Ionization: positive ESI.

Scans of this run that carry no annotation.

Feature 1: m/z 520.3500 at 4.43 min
95.0880 2
120.0455 2
121.0733 2
124.0408 2
137.0732 67
138.0792 3
159.1224 2
186.9440 2
223.0682 2
227.0589 2
238.0832 2
248.1187 2
290.1208 6
308.1286 17
324.7554 6
344.9289 6
378.2665 9
379.2735 3
382.9075 5
390.3599 3
406.2710 20
407.2808 2
409.7902 3
415.0367 3
427.7935 3
458.8119 2
471.1026 6
520.3481 100

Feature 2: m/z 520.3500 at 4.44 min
84.0555 3
96.0769 3
109.0328 3
113.0951 3
131.0915 3
134.0678 3
137.0747 58
138.0780 6
151.1254 4
152.0342 3
157.1043 6
191.0867 4
253.0865 3
264.1483 7
304.1388 11
308.1374 4
336.8692 3
351.1705 4
378.2704 15
379.3009 3
390.2680 7
394.2362 4
432.2837 3
457.7788 3
477.3349 6
479.7376 3
484.3195 4
520.3432 100

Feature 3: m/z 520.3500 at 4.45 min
96.0858 4
112.0806 4
124.0418 6
136.0436 6
137.0732 54
138.0857 4
142.0499 4
147.0567 5
155.0862 5
185.0644 4
194.0618 4
195.2003 4
242.2565 9
244.1103 9
249.0181 4
266.1256 4
290.1175 7
308.1334 21
308.2697 5
378.2668 10
378.2872 4
379.2640 6
407.2605 4
422.8622 4
424.3055 5
446.7183 4
461.3322 4
520.3509 100

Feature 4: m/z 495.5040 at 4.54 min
80.0504 1
91.0579 1
95.0887 1
107.0890 1
112.0779 1
115.0919 1
140.1207 1
145.1083 1
153.1200 1
212.2411 9
240.2374 1
248.2568 1
254.2587 1
256.2639 1
257.1031 1
266.2569 15
267.2601 3
269.7798 1
276.0724 1
284.2665 5
285.2779 2
287.1568 1
295.1161 1
327.3090 3
336.8100 1
361.1417 1
473.3997 1
495.4998 100

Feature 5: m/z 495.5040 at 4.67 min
86.1021 2
87.0981 2
109.1053 4
118.1002 2
147.1197 3
168.1413 2
184.0758 6
195.1163 2
195.1932 2
195.8296 2
212.2422 7
225.2544 2
240.2420 6
258.0902 2
262.1808 2
266.2507 5
268.2677 2
284.2558 2
284.2743 5
292.9389 2
327.3027 4
349.8365 2
381.1141 2
397.9522 2
408.0225 2
423.3425 2
487.1085 2
495.5046 100

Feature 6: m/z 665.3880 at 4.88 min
105.0769 10
110.0951 8
161.1335 15
203.0635 18
210.1398 8
235.8953 7
262.1118 14
308.2224 8
360.2486 13
365.1755 7
389.2657 12
404.2509 7
407.2228 7
441.3174 59
442.3224 7
443.3526 9
485.3224 100
486.3174 32
487.3368 17
500.1971 8
535.1116 13
544.4130 7
561.7733 10
621.3926 14
621.4205 11
622.4070 7
623.3846 11
665.3892 82

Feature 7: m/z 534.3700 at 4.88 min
137.0737 32
147.0575 1
152.0358 1
152.1113 1
166.0511 1
191.0044 1
194.0530 1
218.0855 3
248.1112 2
249.1040 1
266.1138 1
290.1174 4
308.1334 12
309.1272 1
392.2838 3
393.2835 1
420.2818 3
421.2870 1
459.7977 1
516.3609 1
534.3664 100

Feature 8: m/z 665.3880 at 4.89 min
106.0339 6
136.0818 5
180.0504 6
203.0581 13
272.1616 7
287.0242 5
299.1211 5
304.2075 6
308.1050 12
403.2281 9
441.3262 49
442.3175 32
443.3232 8
444.3509 5
474.3051 8
485.2971 31
485.3254 100
486.3143 10
487.3316 10
488.3345 32
494.5736 6
525.3397 5
530.1412 7
590.3422 8
613.7407 6
621.4000 13
622.4151 5
665.3801 69

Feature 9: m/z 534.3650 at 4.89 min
137.0734 20
138.0775 1
147.0563 1
152.0406 1
248.1059 1
266.1157 1
290.1192 4
291.1245 1
308.1280 13
309.1336 1
392.2856 2
393.2854 1
420.2790 5
421.2917 1
476.8253 1
498.3418 1
516.3553 1
517.3473 1
518.7458 1
534.3644 100

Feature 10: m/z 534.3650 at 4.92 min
137.0735 24
137.1836 1
138.0742 2
147.0610 1
179.0875 1
194.0462 1
235.1610 1
248.1117 1
266.1187 3
290.1176 3
308.1313 11
309.1319 1
392.2836 2
420.2845 2
421.2861 1
422.2875 1
456.8204 1
457.8320 1
474.8322 1
534.3638 100

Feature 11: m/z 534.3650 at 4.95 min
137.0733 43
138.0781 2
152.1159 1
248.1116 1
249.0932 1
266.1158 3
290.1205 6
290.1693 1
308.1307 8
392.2639 2
392.2935 4
393.2966 2
420.2762 3
421.2850 2
516.3322 1
517.3373 1
534.3661 100

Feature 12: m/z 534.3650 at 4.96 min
137.0742 21
138.0791 1
183.9358 1
247.0742 1
248.1108 2
266.1201 3
290.1191 3
291.1206 1
308.1278 9
309.1324 1
392.2826 3
393.2930 1
420.2823 6
421.2861 2
421.3065 1
437.3110 1
474.8093 1
498.3387 1
516.3536 2
534.3642 100

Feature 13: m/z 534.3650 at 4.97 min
137.0738 44
138.0771 3
147.0589 1
248.1066 3
266.1213 3
290.1204 4
308.1314 10
309.1345 1
392.2864 4
393.2837 1
420.2837 5
534.3661 100

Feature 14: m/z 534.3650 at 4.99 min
137.0738 44
138.0755 2
194.0461 2
248.1102 2
266.1172 2
290.1218 4
308.1304 11
309.1358 1
392.2895 5
420.2833 5
421.2945 1
534.3654 100

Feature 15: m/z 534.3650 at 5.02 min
137.0741 34
138.0786 2
147.0578 1
194.0466 2
248.1062 2
266.1203 2
290.1179 4
291.1111 1
308.1323 7
309.1311 2
392.2921 3
420.2827 5
421.2886 1
516.3581 1
534.3661 100

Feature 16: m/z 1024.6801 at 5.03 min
86.1003 25
197.1302 18
199.1875 54
201.1292 17
227.1803 70
229.1253 29
245.1942 33
294.2057 21
296.1997 19
322.2095 59
326.2544 27
328.1940 79
340.2237 58
341.2206 22
342.2118 35
358.2306 27
435.3130 18
441.2800 100
442.2893 48
453.3008 26
455.2990 19
471.3263 17
508.3692 17
524.3785 20
536.3087 20
584.4062 21
586.3940 17
685.4641 21

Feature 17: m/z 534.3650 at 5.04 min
137.0736 51
194.0467 2
248.1055 4
290.1190 3
308.1347 9
392.2931 4
393.2860 1
420.2881 5
421.2953 1
474.8181 1
475.8267 1
498.3230 1
516.3598 3
534.3655 100

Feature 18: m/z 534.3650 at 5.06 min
137.0737 53
138.0787 2
248.1063 3
266.1125 3
290.1212 6
308.1308 8
392.2858 5
420.2816 3
421.3032 2
474.8192 1
534.3663 100

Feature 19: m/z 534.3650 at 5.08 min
137.0740 34
138.0773 2
147.0579 1
152.0403 1
179.0844 1
194.0511 1
248.1050 2
266.1208 2
290.1174 6
291.1255 1
308.1302 7
309.1429 1
392.2878 6
393.2875 1
420.2831 6
421.2844 2
474.8163 1
498.3508 1
516.3526 2
534.3640 100

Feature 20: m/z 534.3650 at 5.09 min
137.0734 54
194.0534 1
248.1086 2
266.1172 3
290.1188 4
308.1312 7
392.2816 5
392.3107 1
393.2888 3
420.2853 6
534.3655 100

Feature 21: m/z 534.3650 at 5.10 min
137.0736 26
138.0800 3
147.0530 1
166.0530 1
194.0477 1
218.1038 1
222.1568 1
248.1105 1
267.1195 1
276.2930 1
290.1229 2
308.1322 9
309.1231 1
392.2838 5
393.3029 1
420.2824 7
421.2873 2
456.8126 1
474.8264 1
493.3372 1
516.3542 2
534.3644 100

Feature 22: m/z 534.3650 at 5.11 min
137.0735 45
138.0820 3
141.0706 1
152.0318 1
248.1085 2
249.0898 2
290.1179 2
291.1240 1
308.1335 7
309.1259 2
310.1135 1
392.2487 1
392.2863 11
393.3007 3
420.2856 2
421.2919 2
456.7972 1
500.4553 1
516.3525 2
534.3666 100

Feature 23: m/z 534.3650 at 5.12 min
135.0610 1
137.0738 28
138.0754 1
152.0359 1
170.0870 1
194.0288 2
194.0497 1
220.1417 2
229.8752 1
248.1075 1
249.0834 2
266.1146 2
290.1158 5
308.1258 5
310.2049 1
313.1656 1
336.7070 1
368.2469 1
392.2781 3
393.2921 2
420.2841 4
421.2705 1
437.2971 2
456.8046 2
489.0490 1
489.3112 1
499.3536 6
534.3648 100

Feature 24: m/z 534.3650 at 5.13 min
109.1083 1
121.0706 1
136.0779 6
137.0728 51
137.1065 1
138.0730 1
142.9735 2
153.0198 1
183.1177 2
194.0582 3
209.1424 1
211.0793 1
248.1110 2
249.0883 3
254.2538 1
290.1143 4
308.1240 5
308.1346 4
308.1466 4
346.0192 3
376.7961 1
392.2846 8
406.3109 1
420.2815 13
474.8230 2
498.3181 1
516.3506 2
534.3667 100

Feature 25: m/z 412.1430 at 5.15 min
70.0677 7
100.0810 11
112.0815 62
113.0804 9
137.0222 10
167.9629 15
180.9915 9
208.9893 41
209.9986 48
211.0070 23
212.0102 6
223.0064 43
224.0129 11
237.0235 8
239.0199 6
250.0321 7
251.0396 47
265.0584 9
293.0833 8
307.0583 7
307.1056 100
308.1082 23
309.0931 7
320.1314 7
325.1190 7
338.8667 6
348.1266 8
350.1360 10

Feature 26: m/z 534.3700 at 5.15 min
119.0886 4
129.0740 4
137.0741 74
190.1332 11
217.0377 3
248.1126 12
279.1451 3
290.1200 10
291.1340 3
296.2053 4
308.1339 6
318.1886 4
335.1710 7
354.2936 4
392.2835 6
392.3020 5
420.2664 6
420.2878 3
421.2770 4
456.8077 6
457.8103 6
474.7811 4
474.8225 3
475.8172 3
476.8254 7
493.2488 5
517.3558 4
534.3642 100

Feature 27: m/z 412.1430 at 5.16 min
70.0678 12
97.1043 4
112.0802 66
137.0239 16
141.0149 14
145.1136 5
169.9814 12
180.9907 8
184.9928 7
190.9978 5
208.9872 55
209.9966 22
211.0057 26
214.1653 5
223.0066 93
223.0327 8
237.0236 24
238.0272 14
251.0382 39
252.0396 7
265.0544 18
267.0488 7
307.1026 100
312.8508 6
320.1382 21
340.8772 4
351.3849 6
406.1844 4

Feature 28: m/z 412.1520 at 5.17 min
97.1048 6
112.0758 44
137.0192 5
140.9731 7
141.9581 4
141.9802 7
152.0584 6
161.0210 4
164.0250 3
208.9893 16
210.0006 27
210.9932 4
223.0062 19
226.0062 3
237.0204 17
251.0412 13
253.0356 9
265.0573 21
307.1051 100
308.1081 7
308.1179 6
308.1317 7
309.0922 14
309.1194 5
320.1319 3
320.1510 4
321.1333 3
388.1611 4

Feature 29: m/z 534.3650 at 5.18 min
93.0732 3
121.0695 3
136.1277 8
137.0734 70
148.0526 7
153.0058 3
163.0782 5
164.1163 4
165.1154 4
181.1049 7
209.0973 4
225.1509 3
261.1748 9
263.1109 4
290.1139 7
308.1273 7
355.0337 4
392.2765 9
393.2912 9
412.3433 3
417.8034 4
420.2814 10
444.2545 3
455.0470 11
474.8212 7
476.8238 5
498.3253 3
534.3671 100

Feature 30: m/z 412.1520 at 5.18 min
70.0688 9
112.0785 40
133.0698 9
138.0056 11
139.9702 42
141.9798 26
167.9705 8
169.9819 25
180.9986 20
195.0142 11
207.0134 18
208.9911 62
210.0010 62
210.9884 14
211.0083 12
212.0831 8
223.0073 96
251.0449 36
265.0533 25
267.0470 9
289.1123 8
307.1045 100
308.1103 31
309.0956 22
320.1348 10
321.1352 8
325.1070 14
338.8664 9

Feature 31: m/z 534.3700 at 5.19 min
70.0697 3
81.0748 7
105.0727 8
122.1160 3
137.0756 27
138.0715 12
141.0727 6
175.1154 3
245.1423 7
248.1052 4
252.1706 3
269.2011 3
290.1147 6
291.1296 3
297.0017 5
308.1301 11
320.0058 3
331.1634 3
362.0997 3
392.2876 3
409.8022 3
420.2611 3
420.2756 3
420.2916 11
474.8205 15
476.8233 6
503.1851 4
534.3632 100

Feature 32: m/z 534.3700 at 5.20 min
133.0449 5
137.0750 48
147.1175 4
157.0891 6
186.0959 4
194.0487 9
199.0799 7
201.1159 9
227.0575 4
243.0603 6
248.1215 4
295.1815 4
308.1308 18
329.8339 4
362.2086 10
411.2240 4
414.1081 4
420.2791 10
443.9398 4
457.8194 7
458.8180 8
472.3347 4
474.8206 9
476.7935 5
491.3056 4
491.3417 4
505.3040 5
534.3652 100

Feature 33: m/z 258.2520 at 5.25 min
58.0656 14
67.0596 6
69.0757 7
72.0488 100
72.0916 6
73.0525 13
85.1038 31
91.0556 8
108.0453 7
115.0569 9
128.0535 10
136.0491 11
136.9386 6
142.0473 5
145.1018 5
157.0453 15
174.0793 11
191.0952 6
198.1013 6
200.9341 10
212.2453 19
213.1194 7
213.2398 5
230.1203 10
230.2552 80
231.2601 18
240.2421 49
241.2420 7

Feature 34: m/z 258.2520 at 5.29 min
62.0635 7
71.0850 9
71.0911 42
72.0500 100
73.0479 6
84.0847 7
115.0548 5
120.9437 6
143.0957 5
148.0743 6
156.9699 6
158.9247 8
167.0874 5
170.0845 6
182.9240 9
195.1024 6
198.9421 9
212.2461 16
230.2559 47
230.2704 27
231.2599 6
240.2393 41
240.9571 6
242.2457 6

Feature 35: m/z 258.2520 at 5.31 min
71.0881 9
72.0471 63
72.0913 5
81.0479 5
85.1064 6
86.0660 4
93.0761 4
128.1121 5
135.8779 5
136.9342 9
171.1130 4
177.0088 8
180.9335 7
183.1058 5
189.1399 5
200.9347 9
212.2473 20
213.2650 5
218.9424 5
224.0522 5
230.2547 100
240.2420 24
241.2462 9

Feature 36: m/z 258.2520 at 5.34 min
71.0879 49
72.0473 50
72.0832 5
85.1044 40
90.0568 5
114.0976 5
145.1151 7
154.0726 6
165.1209 6
174.0999 6
188.1090 10
189.1195 5
198.2261 5
200.9316 5
204.1488 7
212.2497 31
213.2506 6
216.9499 5
222.9386 5
230.2583 100
231.2477 6
231.2686 19
240.2383 32
241.2443 6

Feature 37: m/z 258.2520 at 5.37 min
57.0673 6
71.0894 19
72.0488 100
83.0870 7
85.1040 13
85.1106 12
85.1173 5
91.0549 5
91.0619 6
97.1044 6
100.1164 6
118.9336 5
118.9922 7
133.0373 6
140.0538 7
165.0786 10
167.0970 6
180.9364 6
182.9243 5
190.0658 6
200.9398 6
200.9589 6
212.2432 37
216.0903 6
230.2557 80
231.2432 6
231.2638 6
240.2421 18

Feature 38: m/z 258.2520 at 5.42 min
57.0713 11
62.0628 5
71.0879 5
72.0488 100
73.0527 13
85.1069 6
90.0581 8
136.1076 6
138.1388 7
190.0753 10
198.9288 7
201.9390 8
212.2446 68
213.2463 7
225.0580 6
229.0955 6
230.2574 61
231.2527 13
240.2410 52

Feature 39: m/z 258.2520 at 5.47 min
57.0749 6
62.0652 10
71.0880 41
72.0489 100
73.0553 6
79.0554 9
85.1029 6
94.0739 6
95.0950 7
97.0669 6
115.0575 8
128.0608 5
136.9257 5
147.0531 5
155.0555 6
180.9248 5
182.9280 9
200.9257 6
206.0380 7
212.2438 85
213.2552 6
230.2446 28
230.2578 49
230.2786 12
240.2455 22
242.2395 5
243.1077 31

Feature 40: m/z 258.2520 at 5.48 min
57.0749 5
62.0643 5
63.0438 4
69.0728 5
71.0898 15
72.0499 48
85.1104 5
97.0410 6
117.0632 7
118.9220 9
127.0611 5
128.0496 5
138.9578 4
154.9509 4
177.0973 5
185.0064 13
198.9404 11
212.2414 19
213.2481 9
218.9393 7
230.2538 100
231.2499 5
231.2663 7
232.8371 6
240.2308 5
240.2422 18
241.2444 9
242.2355 4

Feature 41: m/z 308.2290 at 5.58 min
167.9973 3
192.8784 9
209.8815 100
210.0697 2
210.8864 14
211.8712 5
227.8906 26
228.8928 5
229.8907 5
245.8972 3
250.9109 3
268.9123 4

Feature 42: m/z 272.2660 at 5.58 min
86.0638 10
87.0483 17
91.0530 4
124.0948 7
130.9051 5
131.9231 4
132.9104 6
151.0666 2
173.9306 4
179.1225 7
198.9466 6
205.2023 2
212.2419 30
213.2500 5
230.2567 100
231.2614 22
232.2615 5
240.0157 2

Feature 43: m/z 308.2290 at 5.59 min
86.0631 3
129.0744 2
181.0691 4
192.8758 11
207.8869 3
209.8800 100
210.8882 12
227.8923 22
228.8891 2
228.9034 3
245.9049 8
268.9196 4

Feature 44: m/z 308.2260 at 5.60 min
141.0572 3
192.8705 10
205.9043 3
206.0065 3
207.8823 2
207.8935 5
209.8799 100
210.8806 13
210.8950 5
222.1021 2
227.8923 41
228.8963 9
245.9006 4
250.9038 14
258.9192 4
268.9210 2

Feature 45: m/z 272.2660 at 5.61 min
57.0725 3
86.0650 4
87.0513 3
140.0593 6
146.9232 2
148.9273 2
212.2330 7
212.2445 32
213.2532 3
230.2557 100
231.2581 19
254.2583 3
255.2541 13
256.2533 4

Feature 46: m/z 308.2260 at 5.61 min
137.0641 4
147.0963 6
180.9295 4
207.8821 4
209.8814 100
210.8864 19
211.8837 4
227.8900 39
228.8836 3
245.9037 3
250.9054 3

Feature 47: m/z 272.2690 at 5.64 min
62.0631 2
71.0885 6
84.0999 2
86.0644 16
87.0474 9
130.9125 3
132.9068 3
134.0262 2
149.9345 2
179.1212 2
212.2474 23
230.2545 100
231.2576 16
232.2477 12
254.2607 3

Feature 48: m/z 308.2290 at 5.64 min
84.0846 2
190.8892 2
192.8810 2
207.8768 4
209.8799 100
210.8852 26
211.8809 4
227.8913 43
227.9278 2
228.8890 6
228.9056 2
245.9016 5
250.9119 5
268.9149 4

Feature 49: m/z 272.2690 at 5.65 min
71.0871 13
72.0920 6
85.1054 9
86.0622 5
87.0487 5
91.0588 5
105.0770 5
106.0803 5
128.0588 4
132.0643 5
133.0613 4
133.1115 5
134.8966 5
142.0800 4
171.1293 5
181.0719 4
203.1009 5
212.2435 40
213.2441 9
230.2551 100
231.2540 22
254.2638 6
255.2635 5
263.1386 9

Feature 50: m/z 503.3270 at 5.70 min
84.0449 8
93.0752 6
133.1031 5
147.0427 11
153.0732 6
161.0608 6
163.0919 5
203.1831 5
213.1455 5
239.1169 9
254.9571 8
265.0245 14
268.1554 13
282.1693 20
285.2039 6
294.0651 5
297.1974 7
317.9089 15
350.0332 8
360.1824 6
390.2583 6
398.1815 5
402.7988 7
407.1221 34
415.8520 5
427.7988 16
459.3442 17
503.3228 100

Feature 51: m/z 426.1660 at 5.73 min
97.1110 5
136.0661 4
141.9849 4
167.9652 8
168.9707 4
169.9774 18
194.1126 5
208.9894 38
209.9965 38
210.9926 19
212.0050 7
223.0074 46
224.0106 12
226.0705 6
237.0240 15
242.0851 4
248.0419 5
250.0163 4
251.0424 23
265.0466 24
307.1029 100
308.1001 27
308.1216 11
309.0955 8
324.3283 9
325.3400 4
328.9859 6
362.1567 9
